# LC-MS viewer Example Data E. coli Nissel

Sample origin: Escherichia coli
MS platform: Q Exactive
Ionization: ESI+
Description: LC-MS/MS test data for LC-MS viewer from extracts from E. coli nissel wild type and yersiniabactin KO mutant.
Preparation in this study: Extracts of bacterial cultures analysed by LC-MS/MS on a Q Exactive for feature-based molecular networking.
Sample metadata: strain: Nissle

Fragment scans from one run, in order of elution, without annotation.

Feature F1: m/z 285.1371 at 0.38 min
+++ (above 50% of base peak): m/z 239.1504
++ (10-50%): m/z 151.0504, 285.1371
+ (below 10%): m/z 89.1073, 95.0597, 110.0712, 136.0867, 150.0774, 153.1134, 154.9416, 161.1437, 164.9302, 172.9522, 221.1390, 222.1234, 252.9182, 256.9050, 256.9392, 270.9279, 272.9675, 274.9148, 277.0460

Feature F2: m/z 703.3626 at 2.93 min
+++ (above 50% of base peak): m/z 272.1604
++ (10-50%): m/z 129.1019, 157.0608, 169.1336, 197.1284, 214.0816, 303.1666, 373.2081, 432.2104
+ (below 10%): m/z 78.1130, 91.8655, 169.0611, 171.1128, 175.1075, 199.1071, 201.1230, 232.0928, 240.1336, 298.1775, 331.1600, 396.1866, 414.1969, 628.3304, 668.3028, 703.3628

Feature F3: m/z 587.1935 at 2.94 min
+++ (above 50% of base peak): m/z 169.1336, 197.1286, 316.1871, 383.1077, 587.1985
++ (10-50%): m/z 182.0785, 199.0745, 227.1003, 243.1015, 245.0805, 261.0753, 263.0907, 271.0597, 287.0898, 298.1771, 311.0905, 569.1760
+ (below 10%): m/z 82.8672, 121.9043, 181.0950, 243.0659, 266.9261, 269.0807, 337.0704, 339.0846, 431.1859, 473.1952, 506.7129

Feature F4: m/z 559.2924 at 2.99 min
+++ (above 50% of base peak): m/z 169.0971
++ (10-50%): m/z 141.1020, 189.1236, 268.1657, 357.2133, 470.2448
+ (below 10%): m/z 86.0965, 104.0530, 129.1030, 130.0687, 143.1178, 157.0972, 171.1128, 175.0891, 203.0854, 215.1394, 240.1350, 258.1087, 258.1467, 300.1376, 303.0010, 357.1746, 363.2507, 371.1745, 398.1019, 442.2496, 551.8364

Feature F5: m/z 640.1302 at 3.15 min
+++ (above 50% of base peak): m/z 640.1293
++ (10-50%): m/z 163.0845, 165.0993, 209.0106, 235.0144, 237.0297, 279.0044, 307.0004, 309.0146, 325.0103, 364.0317, 526.1317
+ (below 10%): m/z 75.9205, 102.8876, 122.0564, 129.1024, 156.9981, 166.0838, 197.1286, 225.9079, 247.0147, 263.0076, 265.0242, 347.3338, 382.0466, 444.9273, 470.2863

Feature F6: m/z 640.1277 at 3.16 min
+++ (above 50% of base peak): m/z 640.1288
++ (10-50%): m/z 163.0844, 235.0141, 237.0298, 263.0085, 279.0029, 306.9988, 309.0145, 325.0090, 364.0336, 526.1307
+ (below 10%): m/z 120.0808, 124.9112, 165.1008, 166.0842, 209.0114, 265.0246, 266.0093, 327.3313, 547.3104

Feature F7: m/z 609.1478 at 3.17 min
+++ (above 50% of base peak): m/z 499.1306, 527.1253, 545.1358, 563.1465
++ (10-50%): m/z 471.1357, 517.1408, 609.1468
+ (below 10%): m/z 84.0809, 141.1015, 189.0614, 221.0383, 223.0533, 239.0493, 249.0827, 330.0560, 331.0363, 345.0641, 361.1352, 362.1182, 377.0421, 405.0839, 407.1404, 445.1522, 453.1241, 473.1458, 481.1150, 491.1573, 509.1065, 519.1543, 527.0446, 537.1611, 545.2614, 555.1134, 573.1253, 589.1880, 591.1887

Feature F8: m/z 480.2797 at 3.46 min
+++ (above 50% of base peak): m/z 480.2792
++ (10-50%): m/z 296.1584, 310.1738, 381.2110, 409.2418
+ (below 10%): m/z 86.0964, 100.0758, 120.0812, 136.0754, 164.0669, 167.0150, 178.8785, 197.0901, 218.9355, 243.0298, 250.1538, 317.1230, 335.2060, 363.2359, 391.2313, 445.2440

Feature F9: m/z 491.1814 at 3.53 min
+++ (above 50% of base peak): m/z 491.1815
++ (10-50%): m/z 84.0810, 199.0898, 291.0830, 293.0991
+ (below 10%): m/z 86.0962, 88.0215, 94.9157, 129.1020, 143.1186, 167.1179, 173.0742, 175.0898, 188.0740, 189.7703, 197.1282, 201.1060, 207.0604, 213.1227, 214.1316, 233.0784, 243.1149, 245.0771, 271.1436, 275.0881, 304.1147, 307.0609, 325.0703, 425.9579, 447.1213, 458.4630

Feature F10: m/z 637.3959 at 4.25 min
+++ (above 50% of base peak): m/z 217.1185
++ (10-50%): m/z 86.0965, 91.8666, 183.1497, 211.1445, 427.2558
+ (below 10%): m/z 100.0655, 230.9252, 260.8199, 302.1353, 308.1972, 316.7354, 381.0633, 421.2817, 553.2623

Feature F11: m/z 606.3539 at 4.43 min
+++ (above 50% of base peak): m/z 183.1493, 237.1239
++ (10-50%): m/z 86.0966, 136.0757, 211.1442, 263.1389, 265.1177, 294.1817, 312.1920, 606.3536
+ (below 10%): m/z 91.8666, 102.9253, 120.0809, 171.1131, 199.1085, 215.1403, 233.1291, 261.1243, 295.1647, 392.2184, 396.2129, 397.2800, 447.2614, 457.2478, 475.2562, 552.2791

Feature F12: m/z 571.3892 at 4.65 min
+++ (above 50% of base peak): m/z 86.0966
++ (10-50%): m/z 136.0757, 183.1492, 211.1439, 242.1501, 247.1098, 341.2187, 355.2337
+ (below 10%): m/z 129.0656, 129.1022, 157.1335, 171.1129, 183.1130, 184.1526, 185.1283, 185.1648, 197.1279, 199.1807, 212.1479, 213.1591, 214.1560, 215.1396, 217.1552, 227.1761, 228.1349, 248.1143, 249.1594, 270.1810, 277.1547, 295.1648, 296.1974, 313.2239, 325.2300, 327.2383, 426.3082, 454.3013

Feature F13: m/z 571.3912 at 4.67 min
+++ (above 50% of base peak): m/z 86.0966
++ (10-50%): m/z 136.0754, 183.1496, 211.1446, 213.1591, 242.1501, 341.2186, 355.2340
+ (below 10%): m/z 91.8654, 120.0807, 129.0661, 157.0974, 157.1334, 171.1125, 183.1130, 184.1524, 185.1648, 197.1283, 199.1805, 212.1480, 214.1548, 227.1754, 228.1338, 247.1102, 248.1144, 249.1595, 277.1550, 295.1647, 296.1963, 311.6798, 313.2228, 325.2336, 327.2379, 409.2811, 426.3082, 454.3026

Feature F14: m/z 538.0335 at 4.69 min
+++ (above 50% of base peak): m/z 142.0686, 297.9402, 305.9869, 322.9720, 350.9668, 466.9963
++ (10-50%): m/z 187.0662, 188.0740, 279.9300, 281.9869, 289.9922, 290.9997, 296.9574, 304.9790, 308.0025, 321.9744, 351.9748, 352.9824, 360.0006, 392.9982, 423.0246, 455.0135, 494.0435, 494.9913, 538.0336
+ (below 10%): m/z 141.0603, 237.9732, 255.9836, 263.9753, 265.0462, 280.9569, 285.9592, 320.9537, 377.0193, 378.0118, 379.0348

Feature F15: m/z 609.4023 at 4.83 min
+++ (above 50% of base peak): m/z 169.0970, 229.1548, 268.1656, 353.2542, 381.2494
++ (10-50%): m/z 86.0964, 141.1022, 155.0818, 169.1335, 183.1489, 197.1288, 211.1441, 240.1703, 250.1542, 310.2123, 342.2385, 494.3338, 609.4062
+ (below 10%): m/z 100.9949, 120.0809, 201.1241, 218.0828, 282.1822, 313.1618, 330.1661, 466.3349, 478.2985

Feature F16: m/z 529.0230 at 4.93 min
+++ (above 50% of base peak): m/z 293.9882, 355.9709
++ (10-50%): m/z 266.0113, 311.9985
+ (below 10%): m/z 86.0965, 103.9820, 141.0909, 146.9404, 163.0507, 248.0006, 258.9727, 265.0029, 276.0063, 293.9544, 309.9847, 314.3773, 327.9760, 335.0160, 352.7834

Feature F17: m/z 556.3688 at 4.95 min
+++ (above 50% of base peak): m/z 86.0965, 183.1493, 211.1441, 232.0379, 312.1922, 556.3768
++ (10-50%): m/z 171.1128, 187.1443, 199.1079, 215.1391, 268.1656, 294.1815, 397.2811, 407.2656, 425.2743
+ (below 10%): m/z 91.8691, 110.8412, 117.0033, 197.1277, 208.8639, 245.1868, 324.2273, 346.2344, 407.3170, 467.2946

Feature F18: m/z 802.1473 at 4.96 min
+++ (above 50% of base peak): m/z 319.0150, 506.0817
++ (10-50%): m/z 297.0726, 337.0255
+ (below 10%): m/z 144.0474, 190.0319, 265.9887, 283.9990, 291.0380, 303.0370, 435.0443, 460.0941

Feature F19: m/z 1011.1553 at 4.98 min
+++ (above 50% of base peak): m/z 319.0150, 506.0818
++ (10-50%): m/z 337.0257
+ (below 10%): m/z 247.9755, 265.9886, 283.9991, 291.0379, 303.0380, 435.0449, 460.0941

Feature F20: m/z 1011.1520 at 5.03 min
+++ (above 50% of base peak): m/z 506.0819
++ (10-50%): m/z 319.0150, 337.0262
+ (below 10%): m/z 92.9570, 101.0011, 265.9882, 283.9962, 291.0389, 460.0970, 472.6760, 817.9806

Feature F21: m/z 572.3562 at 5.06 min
+++ (above 50% of base peak): m/z 86.0965
++ (10-50%): m/z 169.1334, 183.1490, 187.1076, 197.1282, 211.1442, 215.1028, 217.1346, 245.1292, 328.1867, 328.2227, 572.3509
+ (below 10%): m/z 104.0527, 112.0320, 120.0807, 125.8921, 132.1031, 140.0684, 184.1151, 185.1644, 199.1803, 200.1385, 201.1235, 201.1415, 212.0253, 213.1586, 227.1762, 228.1338, 229.1182, 231.1707, 245.1856, 296.2031, 310.2121, 342.2003, 441.2693

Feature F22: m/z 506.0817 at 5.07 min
+++ (above 50% of base peak): m/z 319.0150, 506.0816
++ (10-50%): m/z 265.9883, 283.9991, 291.0379, 337.0255, 435.0442
+ (below 10%): m/z 86.0966, 159.0918, 247.9780, 301.0031, 303.0374, 460.0945

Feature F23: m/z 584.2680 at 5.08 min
+++ (above 50% of base peak): m/z 120.0807
++ (10-50%): m/z 177.1019, 288.1342, 320.1238
+ (below 10%): m/z 86.0966, 166.0859, 173.0561, 176.1074, 205.0979, 219.1149, 221.1281, 231.1131, 249.1242, 265.1546, 275.1022, 305.0164, 306.1440, 338.0281, 344.9243, 419.1971, 425.2173

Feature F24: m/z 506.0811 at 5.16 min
+++ (above 50% of base peak): m/z 319.0149, 506.0814
++ (10-50%): m/z 143.1179, 265.9885, 283.9991, 291.0380, 337.0254, 435.0445
+ (below 10%): m/z 86.0965, 91.8641, 136.8977, 166.0864, 171.1133, 211.1801, 228.1342, 239.1750, 247.2586, 283.9675, 303.0381, 313.2238, 341.2208, 360.0376, 445.7206, 460.0945

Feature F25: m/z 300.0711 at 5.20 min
+++ (above 50% of base peak): m/z 191.0354, 193.0309, 300.0716
++ (10-50%): m/z 144.0477, 146.0434, 190.0321, 192.0269
+ (below 10%): m/z 75.0070, 89.0599, 118.0326, 120.0449, 121.0477, 145.0514, 147.0471, 161.0713, 162.0749, 173.0709, 174.0746, 180.0313, 181.0342, 181.0511, 182.0439, 183.0469, 207.0589, 208.0616, 209.0532, 210.0571, 225.0033, 227.0199, 252.0878, 254.0834, 264.0874, 266.0845, 283.0452, 283.1749

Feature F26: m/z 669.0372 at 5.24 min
+++ (above 50% of base peak): m/z 372.9738
++ (10-50%): m/z 86.0965, 200.1395, 319.0536
+ (below 10%): m/z 104.0357, 120.0802, 166.0854, 211.1444, 213.0514, 228.1347, 235.1081, 357.1740

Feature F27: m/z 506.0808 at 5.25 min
+++ (above 50% of base peak): m/z 319.0148, 506.0815
++ (10-50%): m/z 265.9892, 283.9987, 337.0254, 435.0436
+ (below 10%): m/z 86.0970, 86.1227, 88.9866, 155.0431, 275.1018, 291.0372, 303.0375, 319.0525, 349.3654, 353.3242, 383.0389, 441.9564

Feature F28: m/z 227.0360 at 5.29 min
+++ (above 50% of base peak): m/z 121.0478, 227.0364
++ (10-50%): m/z 120.0444, 181.0309
+ (below 10%): m/z 88.9857, 89.9892, 90.9767, 106.9963, 107.0857, 107.9997, 109.0649, 121.1011, 122.0505, 123.0521, 123.0805, 149.0958, 169.0858, 179.0353, 180.0271, 209.0460, 209.1166

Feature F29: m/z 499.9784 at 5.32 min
+++ (above 50% of base peak): m/z 146.0599, 411.9997
++ (10-50%): m/z 120.0807, 178.0320, 179.0398, 351.9964
+ (below 10%): m/z 86.0967, 120.0444, 121.0843, 180.0466, 191.9741, 217.0975, 224.0381, 232.9596, 235.9739, 249.9614, 250.9715, 253.9577, 274.9929, 291.9947, 293.0016, 295.9674, 319.0160, 350.9898, 368.9576, 378.0113, 379.0208, 411.9431, 412.0561, 455.9886, 492.3574, 499.9798

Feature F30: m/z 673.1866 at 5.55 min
+++ (above 50% of base peak): m/z 261.0728, 673.1852
++ (10-50%): m/z 218.0312, 244.0463, 291.0833, 293.0984
+ (below 10%): m/z 86.0969, 91.8650, 173.0740, 212.0740, 214.1308, 229.1005, 263.0877, 325.0702, 553.1624

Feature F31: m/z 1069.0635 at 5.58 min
+++ (above 50% of base peak): m/z 188.0741, 535.0353
++ (10-50%): m/z 293.9581, 301.9808, 302.9886, 347.9688, 348.9766
+ (below 10%): m/z 119.0160, 142.0686, 144.0843, 187.0661, 201.9616, 259.9705, 260.9782, 276.9316, 277.9805, 278.9887, 294.9420, 311.9678, 313.9803, 319.9927, 489.0284, 491.0460, 533.0380

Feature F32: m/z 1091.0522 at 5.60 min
+++ (above 50% of base peak): m/z 557.0169
++ (10-50%): m/z 210.0558, 324.9710
+ (below 10%): m/z 164.8292, 188.7709, 242.1527, 341.9522, 369.9499

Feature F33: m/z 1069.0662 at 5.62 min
+++ (above 50% of base peak): m/z 188.0741, 535.0353
++ (10-50%): m/z 293.9597, 301.9818, 302.9886, 348.9766
+ (below 10%): m/z 91.8659, 119.0152, 142.0685, 144.0843, 228.1861, 239.8079, 277.9799, 278.9892, 313.9796, 319.9905, 340.3918, 347.9683, 489.0367, 588.8121

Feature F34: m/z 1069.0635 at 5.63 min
+++ (above 50% of base peak): m/z 188.0742, 535.0347
++ (10-50%): m/z 293.9590, 301.9807, 302.9887, 319.9922, 347.9682, 348.9766
+ (below 10%): m/z 84.0764, 91.8658, 142.0680, 166.0398

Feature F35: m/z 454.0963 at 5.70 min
+++ (above 50% of base peak): m/z 190.0321, 295.0573, 313.0480, 351.0834, 454.0943
++ (10-50%): m/z 138.0370, 178.0320, 186.0408, 186.0586, 196.0429, 198.0582, 207.0605, 213.0693, 230.0309, 257.0418, 291.0844, 311.0519, 315.0610, 325.0717, 436.0815
+ (below 10%): m/z 86.0720, 97.0646, 113.0592, 149.8867, 152.0531, 180.0474, 181.1346, 196.0595, 208.0429, 212.2349, 222.0025, 224.0201, 256.0594, 292.0826, 293.0987, 379.7813

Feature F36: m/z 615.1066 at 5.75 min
+++ (above 50% of base peak): m/z 325.0707, 615.1073
++ (10-50%): m/z 207.0624, 214.1313, 222.0220
+ (below 10%): m/z 78.0403, 119.0161, 125.1072, 141.1015, 142.0687, 142.1103, 143.1175, 151.1224, 168.1257, 173.0746, 175.0904, 188.0737, 197.1290, 243.1166, 245.0387, 245.0769, 247.0541, 247.8157, 259.1119, 260.1194, 279.0649, 291.0447, 291.0828, 307.0208, 307.0603, 323.0161, 325.0323, 406.3051, 428.0414

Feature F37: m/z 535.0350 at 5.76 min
+++ (above 50% of base peak): m/z 188.0741, 302.9887, 348.9766
++ (10-50%): m/z 293.9579, 301.9810, 347.9681, 535.0354
+ (below 10%): m/z 101.0053, 110.0963, 119.0159, 142.0684, 144.0844, 183.9513, 187.0657, 201.9617, 259.9702, 260.9787, 276.9313, 277.9797, 278.9886, 282.9602, 294.9404, 311.9683, 313.9810, 317.9748, 319.9930, 329.9583, 463.9959, 489.0343

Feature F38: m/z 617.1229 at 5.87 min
+++ (above 50% of base peak): m/z 325.0705, 327.0470, 617.1230
++ (10-50%): m/z 178.0320, 188.0736, 207.0618, 214.1308, 291.0827, 293.0595, 359.0188, 430.0553, 500.0975
+ (below 10%): m/z 90.0372, 91.8643, 100.0151, 104.0162, 125.1081, 141.1033, 142.0682, 143.1181, 168.1267, 173.0744, 197.1281, 206.0273, 213.1232, 224.0376, 259.1118, 293.0959, 324.0631, 325.0320, 361.8669, 362.7443, 412.1038, 494.5586, 516.0765, 599.1164

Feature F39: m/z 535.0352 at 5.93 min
+++ (above 50% of base peak): m/z 188.0740, 302.9884
++ (10-50%): m/z 293.9579, 301.9804, 347.9683, 348.9763, 535.0349
+ (below 10%): m/z 82.9193, 119.0166, 123.0410, 142.0684, 144.0843, 183.9513, 201.9615, 256.2820, 259.9707, 260.9775, 262.9232, 263.1388, 276.9310, 277.9810, 278.9857, 294.9420, 311.9680, 313.9803, 319.9912, 329.9600, 426.1096, 446.3589

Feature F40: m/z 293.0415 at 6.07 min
+++ (above 50% of base peak): m/z 293.0414
++ (10-50%): m/z 203.0273
+ (below 10%): m/z 91.0212, 121.0620, 123.0417, 123.0805, 128.0168, 163.0732, 175.0907, 177.0888, 190.0317, 205.0838, 222.0223, 235.0940, 279.1760
